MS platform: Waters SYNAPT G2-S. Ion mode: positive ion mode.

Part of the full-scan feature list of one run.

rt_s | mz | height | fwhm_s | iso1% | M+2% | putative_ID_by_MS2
310 | 431.2753 | 8.2e3 | 21 | 36 | - |
313 | 377.1444 | 1.3e5 | 17 | 19 | 3 | C17H21N4O6+
313 | 126.0661 | 4.6e4 | 17 | - | - |
313 | 415.0998 | 3.0e4 | 22 | 19 | 8 |
313 | 546.2803 | 2.6e4 | 22 | 29 | 16 |
313 | 136.0618 | 1.1e4 | 29 | - | - |
313 | 226.1800 | 9.7e3 | 29 | - | - |
313 | 268.1035 | 8.5e3 | 29 | 15 | - |
313 | 297.1227 | 8.4e3 | 17 | - | - |
313 | 399.1263 | 8.1e3 | 22 | - | - |
318 | 832.2376 | 1.4e4 | 173 | 81 | 75 |
322 | 316.2111 | 2.7e4 | 38 | 19 | - |
322 | 240.2320 | 1.6e4 | 62 | 20 | - |
327 | 534.2935 | 3.5e4 | 16 | 29 | 12 |
327 | 758.2188 | 1.7e4 | 194 | 72 | - |
327 | 558.2937 | 1.2e4 | 16 | - | - |
331 | 341.3044 | 2.4e5 | 17 | 21 | 3 |
331 | 603.2909 | 2.1e5 | 17 | 29 | 10 |
331 | 583.3220 | 1.6e5 | 17 | 28 | 6 |
331 | 565.3114 | 1.2e5 | 17 | 26 | 6 |
331 | 639.2876 | 6.4e4 | 17 | 30 | 14 |
331 | 361.2729 | 6.2e4 | 17 | 23 | - | C23H37O3+
331 | 659.2565 | 5.4e4 | 17 | 32 | - |
331 | 623.3138 | 3.7e4 | 17 | 28 | - |
331 | 621.3008 | 3.5e4 | 17 | 31 | - |
331 | 643.2828 | 2.9e4 | 17 | 30 | 23 |
331 | 585.2807 | 2.2e4 | 17 | 30 | 14 |
331 | 269.2261 | 2.0e4 | 17 | 20 | - |
331 | 661.2661 | 1.7e4 | 17 | 24 | - |
331 | 287.2368 | 9.7e3 | 17 | - | - |
331 | 677.2432 | 9.7e3 | 17 | - | - |
334 | 563.2961 | 1.5e4 | 29 | 34 | - |
339 | 339.2886 | 2.8e4 | 21 | 21 | - |
339 | 581.3063 | 1.8e4 | 21 | - | - |
339 | 498.2824 | 1.1e4 | 21 | - | - |
339 | 637.2719 | 8.5e3 | 21 | - | - |
343 | 208.1694 | 8.9e3 | 257 | 21 | - |
348 | 160.1334 | 5.5e4 | 17 | 10 | - |
348 | 101.0599 | 2.0e4 | 17 | - | - |
351 | 313.2731 | 6.8e4 | 17 | 19 | - |
351 | 555.2910 | 3.5e4 | 13 | 27 | - |
351 | 537.2803 | 3.4e4 | 13 | 26 | - |
351 | 207.1127 | 2.8e4 | 21 | 11 | - |
351 | 611.2569 | 2.1e4 | 13 | 27 | - |
351 | 595.2829 | 1.2e4 | 13 | - | - |
356 | 246.1699 | 1.6e5 | 26 | 12 | 2 |
356 | 313.0847 | 3.1e4 | 21 | 15 | - |
356 | 208.0425 | 2.9e4 | 16 | 11 | 3 |
356 | 304.2113 | 1.9e4 | 38 | 16 | - |
356 | 351.0401 | 1.6e4 | 16 | - | - |
356 | 187.0966 | 1.4e4 | 26 | 12 | - |
356 | 335.0672 | 1.1e4 | 16 | - | - |
356 | 295.0740 | 8.9e3 | 16 | - | - |
356 | 271.0742 | 8.7e3 | 16 | - | - |
368 | 302.1956 | 1.2e4 | 21 | 17 | - |
368 | 583.2523 | 8.7e3 | 17 | 33 | - |
372 | 290.1592 | 1.2e5 | 21 | 14 | 2 |
372 | 570.2800 | 4.5e4 | 17 | 32 | 11 | C28H45NO9P+
372 | 654.1299 | 4.1e4 | 54 | 36 | 37 |
372 | 173.1284 | 2.7e4 | 22 | 9 | - |
372 | 608.2353 | 1.3e4 | 17 | 32 | - |
372 | 552.2701 | 8.9e3 | 17 | 27 | 15 |
372 | 152.0568 | 8.5e3 | 12 | - | - |
372 | 385.2723 | 8.0e3 | 21 | 28 | - |
377 | 546.2803 | 2.6e4 | 17 | 29 | 24 |
377 | 526.3116 | 2.2e4 | 17 | 25 | - |
377 | 508.3013 | 9.3e3 | 17 | - | - |
381 | 341.3043 | 1.1e5 | 21 | 23 | 3 |
381 | 603.2906 | 1.1e5 | 17 | 30 | 11 |
381 | 583.3217 | 8.6e4 | 17 | 28 | - |
381 | 565.3110 | 6.6e4 | 17 | 28 | 7 |
381 | 639.2875 | 2.9e4 | 21 | 26 | 11 |
381 | 659.2564 | 2.7e4 | 17 | 28 | - |
381 | 361.2727 | 2.6e4 | 26 | 26 | - |
381 | 623.3146 | 2.5e4 | 17 | 26 | - |
381 | 643.2842 | 2.2e4 | 17 | 34 | 25 |
381 | 621.3005 | 2.1e4 | 17 | 29 | - |
381 | 661.2675 | 1.2e4 | 17 | 31 | 13 |
381 | 585.2794 | 1.1e4 | 17 | 29 | - |
381 | 269.2259 | 9.4e3 | 21 | - | - |
385 | 137.0461 | 3.0e6 | 21 | 5 | - |
385 | 307.0434 | 1.7e6 | 21 | 10 | 7 |
385 | 291.0695 | 3.7e5 | 16 | 10 | 1 | C10H12N4O5 [M+Na]+
385 | 559.1486 | 1.9e5 | 16 | 23 | 5 | C20H24N8NaO10+
385 | 159.0278 | 1.1e5 | 21 | 6 | - |
385 | 175.0017 | 8.1e4 | 26 | 6 | 6 |
385 | 119.0353 | 7.2e4 | 21 | 6 | - |
385 | 110.0350 | 6.3e4 | 21 | 4 | - |
385 | 313.2731 | 2.6e4 | 21 | 22 | - |
385 | 555.2914 | 1.7e4 | 21 | 31 | - |
385 | 537.2796 | 1.5e4 | 12 | 31 | - |
385 | 269.0876 | 1.1e4 | 16 | - | - |
385 | 843.1936 | 8.9e3 | 16 | 38 | - |
385 | 120.0192 | 8.1e3 | 16 | - | - |
389 | 305.1600 | 1.7e4 | 17 | 18 | - |
389 | 329.0254 | 1.3e4 | 38 | - | - |
393 | 232.1542 | 1.3e5 | 21 | 12 | - |
393 | 173.0809 | 1.4e4 | 21 | - | - |
393 | 344.9989 | 1.1e4 | 59 | 13 | - |
398 | 120.0810 | 4.9e5 | 13 | 8 | - | C8H10N+
398 | 150.0776 | 3.1e4 | 13 | - | - |
398 | 282.1193 | 2.5e4 | 13 | 19 | - |
398 | 467.1871 | 1.3e4 | 17 | 20 | - |
398 | 619.1612 | 1.2e4 | 38 | - | - |
401 | 462.2658 | 7.1e4 | 17 | 26 | 9 | C26H40NO4S+
401 | 103.0544 | 6.1e4 | 17 | 9 | - |
401 | 379.1354 | 2.6e4 | 17 | 15 | - |
401 | 382.1784 | 2.0e4 | 29 | 24 | - |
401 | 423.1613 | 2.0e4 | 17 | 18 | - |
401 | 335.1097 | 1.7e4 | 12 | - | - |
401 | 166.0864 | 1.6e4 | 17 | - | - |
401 | 480.2763 | 1.3e4 | 17 | 32 | - |
401 | 338.1891 | 1.2e4 | 33 | 24 | - |
406 | 191.0847 | 8.1e3 | 21 | - | - |
410 | 188.0706 | 3.4e5 | 17 | 11 | - |
410 | 146.0602 | 2.0e5 | 17 | 9 | 1 |
410 | 118.0652 | 6.7e4 | 26 | 8 | - |
410 | 144.0810 | 6.3e4 | 17 | - | - |
410 | 170.0600 | 2.6e4 | 12 | - | - |
410 | 159.0919 | 2.1e4 | 12 | 13 | - |
410 | 104.1071 | 2.1e4 | 17 | - | - |
410 | 420.1339 | 1.7e4 | 29 | 26 | 16 |
410 | 143.0729 | 1.2e4 | 12 | - | - |
410 | 132.0809 | 1.1e4 | 12 | 14 | - |
410 | 142.0653 | 9.6e3 | 17 | - | - |
415 | 158.1178 | 1.9e6 | 16 | 7 | - |
415 | 337.2094 | 3.0e4 | 12 | - | - |
418 | 166.0724 | 4.9e4 | 12 | - | - |
418 | 180.0995 | 2.3e4 | 29 | 14 | - |
422 | 188.0543 | 3.1e4 | 16 | - | - |
422 | 230.0702 | 1.6e4 | 16 | - | - |
422 | 204.0284 | 1.2e4 | 16 | - | - |
427 | 244.0791 | 1.8e5 | 14 | 7 | - |
427 | 196.0735 | 6.1e4 | 29 | 10 | 7 |
427 | 276.1802 | 4.5e4 | 17 | - | - |
427 | 159.1135 | 2.6e4 | 14 | - | - |
427 | 260.0525 | 2.0e4 | 14 | - | - |
427 | 430.3152 | 1.2e4 | 14 | - | - |
427 | 226.0685 | 1.1e4 | 17 | - | - |
427 | 534.2936 | 1.1e4 | 17 | 27 | - |
431 | 153.0408 | 1.5e5 | 17 | - | - |
431 | 136.0142 | 4.1e4 | 12 | 6 | - |
431 | 110.0349 | 2.1e4 | 17 | 6 | - |
431 | 301.2154 | 1.3e4 | 17 | 30 | - |
431 | 496.3379 | 1.3e4 | 46 | 28 | - |
431 | 323.1933 | 1.0e4 | 12 | - | - |
431 | 165.0652 | 9.1e3 | 14 | - | - |
436 | 144.1021 | 1.5e6 | 17 | 6 | - |
436 | 182.0580 | 3.9e5 | 12 | 8 | 6 |
436 | 166.0840 | 2.0e5 | 12 | - | - |
436 | 283.1624 | 4.7e4 | 13 | - | - |
439 | 218.1386 | 3.3e4 | 17 | 10 | - |
439 | 220.1178 | 1.9e4 | 12 | - | - |
444 | 118.0866 | 1.2e6 | 15 | 5 | - |
444 | 156.0424 | 2.9e5 | 15 | 5 | 6 |
444 | 140.0684 | 2.0e5 | 15 | 5 | - |
444 | 152.0569 | 1.6e5 | 15 | 6 | - | C5H6N5O+
444 | 257.1470 | 1.6e5 | 15 | 10 | - |
444 | 322.0542 | 2.9e4 | 20 | 11 | - |
444 | 112.0523 | 2.5e4 | 15 | - | - |
444 | 135.0302 | 2.1e4 | 15 | - | - |
444 | 216.0543 | 1.7e4 | 12 | - | - |
444 | 306.0803 | 1.3e4 | 15 | - | - |
444 | 132.1020 | 1.1e4 | 24 | - | - |
444 | 235.1652 | 9.4e3 | 12 | - | - |
459 | 104.1071 | 2.4e5 | 17 | 6 | - |
468 | 141.0480 | 1.7e4 | 15 | 9 | - |
468 | 282.0668 | 1.2e4 | 12 | - | - |
472 | 200.1216 | 2.1e4 | 15 | 12 | - |
472 | 229.1544 | 1.3e4 | 92 | - | - |
476 | 276.1801 | 8.0e3 | 12 | - | - |
480 | 773.0743 | 1.8e5 | 16 | 18 | 26 |
480 | 126.0221 | 1.6e5 | 20 | 3 | 5 |
480 | 137.0710 | 6.2e4 | 12 | - | - |
480 | 379.1424 | 5.4e4 | 12 | - | - |
480 | 335.1529 | 3.7e4 | 12 | - | - |
480 | 108.0115 | 2.5e4 | 20 | - | - |
480 | 539.0185 | 1.8e4 | 16 | 16 | - |
480 | 789.0453 | 1.7e4 | 16 | 35 | 33 |
480 | 163.9778 | 1.4e4 | 16 | - | - |
480 | 251.0363 | 1.4e4 | 24 | - | - |
480 | 501.0637 | 9.1e3 | 24 | - | - |
488 | 262.1648 | 2.0e5 | 17 | 12 | - |
488 | 138.0552 | 1.3e5 | 17 | 7 | - |
488 | 120.1021 | 1.1e5 | 17 | - | - |
488 | 102.0915 | 4.8e4 | 17 | - | - |
488 | 144.0478 | 3.1e4 | 22 | - | - |
488 | 122.0714 | 3.1e4 | 22 | 7 | - |
488 | 265.1117 | 1.0e4 | 22 | - | - |
493 | 145.0496 | 2.2e4 | 17 | - | - |
493 | 201.9335 | 1.4e4 | 22 | - | - |
493 | 185.9597 | 9.0e3 | 25 | - | - |
493 | 348.9292 | 8.2e3 | 17 | - | - |
496 | 204.1230 | 2.0e5 | 13 | 9 | - |
496 | 136.0758 | 7.3e4 | 17 | 10 | - |
496 | 119.0492 | 5.6e4 | 17 | 8 | - |
496 | 123.0441 | 4.0e4 | 17 | - | - |
496 | 147.0441 | 3.4e4 | 17 | - | - |
496 | 165.0546 | 2.7e4 | 17 | - | - |
496 | 430.1551 | 1.9e4 | 12 | 18 | - |
496 | 401.2496 | 1.7e4 | 12 | - | - |
496 | 811.0296 | 1.5e4 | 50 | 22 | 38 |
496 | 182.0811 | 1.1e4 | 17 | - | - |
496 | 118.0651 | 8.6e3 | 17 | - | - |
501 | 188.1280 | 1.4e4 | 21 | - | - |
505 | 773.0743 | 1.8e5 | 21 | 18 | 29 |
505 | 126.0221 | 1.3e5 | 17 | 4 | 5 |
505 | 414.0010 | 4.8e4 | 24 | 10 | 19 |
505 | 108.0114 | 2.2e4 | 17 | - | - |
505 | 789.0451 | 2.0e4 | 21 | 33 | 37 |
505 | 539.0190 | 1.9e4 | 21 | 17 | 29 |
505 | 163.9775 | 1.7e4 | 24 | - | - |
505 | 398.0303 | 1.5e4 | 24 | - | - |
505 | 251.0364 | 1.2e4 | 17 | - | - |
505 | 523.0448 | 9.2e3 | 24 | - | - |
505 | 273.0175 | 8.4e3 | 24 | - | - |
509 | 366.0575 | 1.8e5 | 16 | 13 | 8 |
509 | 276.1437 | 1.7e5 | 16 | 12 | 3 |
509 | 258.1332 | 6.8e4 | 21 | 13 | - |
509 | 186.0871 | 4.7e4 | 16 | - | - |
509 | 230.1386 | 4.7e4 | 21 | 14 | - |
509 | 152.0707 | 3.3e4 | 12 | - | - |
509 | 350.0837 | 1.8e4 | 12 | - | - |
509 | 148.0969 | 1.6e4 | 21 | - | - |
509 | 132.1020 | 9.5e3 | 21 | - | - |
514 | 136.0619 | 1.4e5 | 14 | - | - | C5H6N5+
514 | 206.1020 | 2.3e4 | 21 | - | - |
514 | 144.0656 | 2.2e4 | 14 | - | - |
514 | 157.0608 | 1.9e4 | 17 | - | - |
514 | 111.0554 | 1.7e4 | 17 | - | - |
514 | 188.0917 | 1.2e4 | 21 | - | - |
517 | 248.1490 | 2.8e6 | 17 | 11 | 1 |
517 | 189.0757 | 1.2e5 | 12 | - | - |
517 | 110.0714 | 8.3e4 | 14 | - | - |
517 | 276.0895 | 5.6e4 | 12 | - | - |
517 | 617.3590 | 4.0e4 | 17 | - | - |
517 | 294.1000 | 3.7e4 | 12 | - | - |
517 | 156.0768 | 3.3e4 | 14 | - | - |
517 | 103.0390 | 2.3e4 | 12 | - | - |
517 | 407.2275 | 1.8e4 | 17 | - | - |
517 | 145.0495 | 1.6e4 | 17 | - | - |
517 | 310.1280 | 1.2e4 | 35 | 35 | - |
522 | 323.0384 | 5.1e5 | 12 | - | - |
522 | 240.0534 | 6.2e4 | 17 | - | - |
522 | 379.1200 | 5.6e4 | 17 | - | - |
522 | 203.0525 | 4.2e4 | 17 | - | - |
522 | 395.0935 | 3.4e4 | 17 | - | - |
522 | 348.1690 | 3.2e4 | 17 | - | - |
522 | 460.1668 | 2.7e4 | 14 | - | - |
522 | 212.1043 | 1.8e4 | 17 | - | - |
522 | 316.1359 | 1.6e4 | 22 | - | - |
522 | 389.1303 | 1.6e4 | 12 | - | - |
522 | 334.0920 | 1.6e4 | 17 | - | - |
522 | 332.1098 | 1.2e4 | 30 | - | - |
522 | 220.1175 | 1.0e4 | 22 | - | - |
522 | 504.1501 | 9.8e3 | 17 | - | - |
526 | 380.0942 | 2.1e5 | 17 | 12 | 9 |
526 | 364.1204 | 1.5e5 | 17 | 12 | - | C12H23NNaO10+
526 | 277.0894 | 4.3e4 | 17 | - | - |
526 | 202.0684 | 3.8e4 | 17 | - | - |
526 | 307.0429 | 2.8e4 | 21 | - | - |
526 | 162.1124 | 2.5e4 | 17 | - | - |
526 | 143.0314 | 1.9e4 | 17 | - | - |
526 | 391.1001 | 9.1e3 | 17 | - | - |
531 | 204.1342 | 3.6e5 | 16 | 8 | 1 |
531 | 795.3625 | 1.9e5 | 30 | 34 | - |
531 | 262.1282 | 1.1e5 | 12 | - | - | C11H20NO6+
531 | 516.3118 | 8.8e4 | 12 | - | - |
531 | 157.0972 | 6.9e4 | 16 | 8 | - |
531 | 244.1172 | 5.0e4 | 25 | - | - |
531 | 216.1228 | 3.7e4 | 12 | - | - |
531 | 158.1287 | 2.4e4 | 21 | - | - |
531 | 241.1544 | 2.2e4 | 68 | 16 | - |
531 | 116.0707 | 1.2e4 | 21 | - | - |
531 | 190.1071 | 8.4e3 | 12 | - | - |
531 | 567.3838 | 8.1e3 | 16 | - | - |
535 | 246.1081 | 1.2e4 | 12 | - | - |
538 | 186.1060 | 2.5e6 | 16 | 8 | 3 |
538 | 230.0956 | 1.2e6 | 16 | 9 | 4 | C9H16N3O2S+
538 | 497.1373 | 5.2e5 | 12 | - | - |
538 | 457.1672 | 5.1e5 | 16 | 20 | 3 |
538 | 127.0326 | 4.1e5 | 16 | 5 | 3 |
538 | 268.0515 | 3.5e5 | 21 | 9 | 10 |
538 | 495.1225 | 2.4e5 | 21 | 19 | - |
538 | 184.0903 | 9.4e4 | 25 | - | - |
538 | 479.1487 | 9.3e4 | 16 | - | - |
538 | 252.0774 | 9.1e4 | 16 | - | - |
538 | 499.1360 | 7.6e4 | 12 | - | - |
538 | 164.9884 | 5.1e4 | 25 | - | - |
538 | 310.1150 | 4.2e4 | 16 | 17 | 9 |
538 | 326.1103 | 3.7e4 | 12 | - | - |
538 | 398.0937 | 3.6e4 | 16 | 18 | - |
538 | 436.0496 | 1.9e4 | 17 | 19 | - |
538 | 354.1045 | 1.6e4 | 16 | - | - |
538 | 413.1773 | 1.3e4 | 21 | - | - |
538 | 245.1071 | 1.3e4 | 25 | - | - |
538 | 392.0601 | 1.2e4 | 17 | - | - |
538 | 228.0801 | 1.1e4 | 25 | - | - |
538 | 297.1440 | 1.1e4 | 16 | - | - |
538 | 408.0547 | 9.3e3 | 17 | - | - |
543 | 176.1281 | 1.4e5 | 17 | 8 | - |
543 | 245.1605 | 8.2e4 | 14 | 11 | - |
543 | 185.0970 | 4.4e4 | 21 | - | - |
543 | 229.0873 | 2.1e4 | 17 | - | - |
543 | 244.0748 | 1.3e4 | 17 | - | - |
543 | 236.0793 | 1.1e4 | 21 | 14 | 12 |
547 | 203.1389 | 2.1e5 | 17 | - | - |
547 | 344.2056 | 3.9e4 | 12 | - | - |
547 | 758.2187 | 1.3e4 | 35 | 75 | 57 |
547 | 832.2375 | 1.0e4 | 35 | - | - |
547 | 684.2001 | 8.0e3 | 42 | 64 | 51 |
552 | 160.0969 | 1.5e5 | 17 | 8 | - | C7H14NO3+
552 | 100.0759 | 2.1e4 | 17 | - | - |
552 | 306.0070 | 1.8e4 | 17 | - | - |
552 | 833.2379 | 8.7e3 | 35 | 78 | 45 |
556 | 270.0639 | 2.3e5 | 12 | 8 | - | C8H16NO7S+
556 | 252.0534 | 1.2e5 | 17 | 9 | - |
556 | 417.2446 | 9.9e4 | 12 | - | - | C17H33N6O6+
556 | 326.0300 | 6.9e4 | 12 | - | - |
556 | 290.0090 | 6.8e4 | 12 | - | - |
556 | 283.0620 | 2.7e4 | 17 | 12 | 12 |
556 | 241.9882 | 2.5e4 | 12 | - | - |
556 | 204.0324 | 2.2e4 | 17 | - | - |
556 | 510.1932 | 1.9e4 | 17 | - | - |
556 | 126.0223 | 1.8e4 | 17 | - | - |
556 | 201.9336 | 1.4e4 | 30 | - | - |
561 | 156.0421 | 8.5e3 | 38 | - | - |
564 | 241.0948 | 1.1e4 | 17 | - | - |
568 | 272.9772 | 1.3e5 | 12 | - | - |
573 | 363.9857 | 5.0e5 | 12 | 8 | 17 |
573 | 243.9440 | 9.7e4 | 12 | - | - |
573 | 195.9773 | 9.3e4 | 14 | - | - |
573 | 281.8998 | 3.1e4 | 12 | - | - |
573 | 308.0194 | 2.8e4 | 12 | - | - |
573 | 245.9429 | 1.6e4 | 33 | - | - |
577 | 469.0952 | 1.5e5 | 12 | 15 | 9 |
577 | 507.0508 | 4.4e4 | 21 | 18 | 17 |
582 | 165.9668 | 3.6e5 | 14 | - | - |
582 | 361.9198 | 3.4e4 | 14 | - | - |
582 | 401.8547 | 1.8e4 | 14 | - | - |
585 | 176.8756 | 1.1e6 | 33 | 1 | 19 |
585 | 136.9404 | 1.2e5 | 26 | 2 | 12 |
585 | 234.9171 | 7.0e4 | 21 | - | - |
585 | 332.8934 | 6.9e4 | 21 | 7 | 30 |
585 | 372.8283 | 3.9e4 | 26 | - | - |
585 | 666.7581 | 2.2e4 | 21 | 28 | 62 |
585 | 557.8741 | 2.1e4 | 14 | - | - |
585 | 470.8047 | 2.1e4 | 26 | - | - |
585 | 568.7824 | 1.8e4 | 26 | 23 | 57 |
585 | 804.6701 | 1.7e4 | 22 | 43 | - |
585 | 626.8272 | 1.5e4 | 17 | - | - |
585 | 764.7371 | 1.4e4 | 17 | - | - |
585 | 374.8265 | 1.3e4 | 26 | - | - |
585 | 236.9151 | 1.3e4 | 22 | - | - |
585 | 180.8718 | 1.3e4 | 33 | - | - |
585 | 290.8831 | 1.2e4 | 26 | - | - |
585 | 486.8367 | 1.0e4 | 22 | - | - |
585 | 766.7345 | 9.5e3 | 17 | - | - |
585 | 697.7836 | 9.3e3 | 14 | - | - |
585 | 706.6944 | 9.3e3 | 21 | - | - |
585 | 472.8032 | 9.1e3 | 26 | - | - |
585 | 610.7148 | 9.0e3 | 21 | - | - |
585 | 746.6284 | 8.4e3 | 26 | 41 | 79 |
585 | 624.7479 | 8.2e3 | 26 | - | - |
590 | 200.0683 | 6.9e4 | 16 | - | - |
590 | 314.7868 | 2.6e4 | 37 | - | - |
590 | 412.7633 | 2.2e4 | 30 | - | - |
590 | 370.7531 | 1.5e4 | 37 | - | - |
590 | 330.8181 | 1.4e4 | 26 | - | - |
590 | 608.7160 | 1.3e4 | 26 | - | - |
590 | 510.7394 | 1.3e4 | 26 | - | - |
590 | 140.9950 | 1.1e4 | 12 | - | - |
590 | 316.7852 | 1.0e4 | 33 | - | - |
590 | 428.7943 | 9.3e3 | 26 | - | - |
590 | 566.7056 | 9.2e3 | 33 | - | - |
590 | 414.7612 | 9.1e3 | 33 | - | - |
590 | 468.7291 | 9.0e3 | 33 | - | - |
590 | 550.6745 | 8.5e3 | 16 | - | - |
590 | 762.6589 | 8.2e3 | 26 | - | - |
590 | 526.7710 | 8.0e3 | 26 | - | - |
594 | 132.0768 | 2.9e4 | 12 | - | - |
594 | 452.6979 | 1.9e4 | 17 | - | - |
594 | 454.6963 | 9.1e3 | 21 | - | - |
594 | 590.6093 | 8.6e3 | 21 | 47 | 67 |
598 | 162.1126 | 6.4e5 | 21 | 7 | 1 | C7H16NO3+
598 | 103.0391 | 4.6e4 | 21 | - | - |
598 | 360.9959 | 2.0e4 | 12 | - | - |
598 | 302.1595 | 1.5e4 | 17 | - | - |
598 | 102.0915 | 1.3e4 | 21 | - | - |
603 | 190.1439 | 3.8e4 | 14 | - | - |
603 | 189.1231 | 1.1e4 | 17 | - | - |
606 | 360.2008 | 1.3e4 | 17 | - | - |
611 | 348.0698 | 6.7e4 | 14 | - | - |
611 | 316.1752 | 1.1e4 | 12 | - | - |
615 | 385.1278 | 3.3e5 | 12 | 15 | - | C14H21N6O5S+
615 | 222.9882 | 1.8e5 | 22 | - | - |
615 | 136.0619 | 1.3e5 | 17 | 6 | - |
615 | 423.0834 | 1.3e5 | 12 | - | - |
615 | 130.0500 | 8.3e4 | 17 | 6 | - |
615 | 250.0742 | 8.0e4 | 12 | - | - |
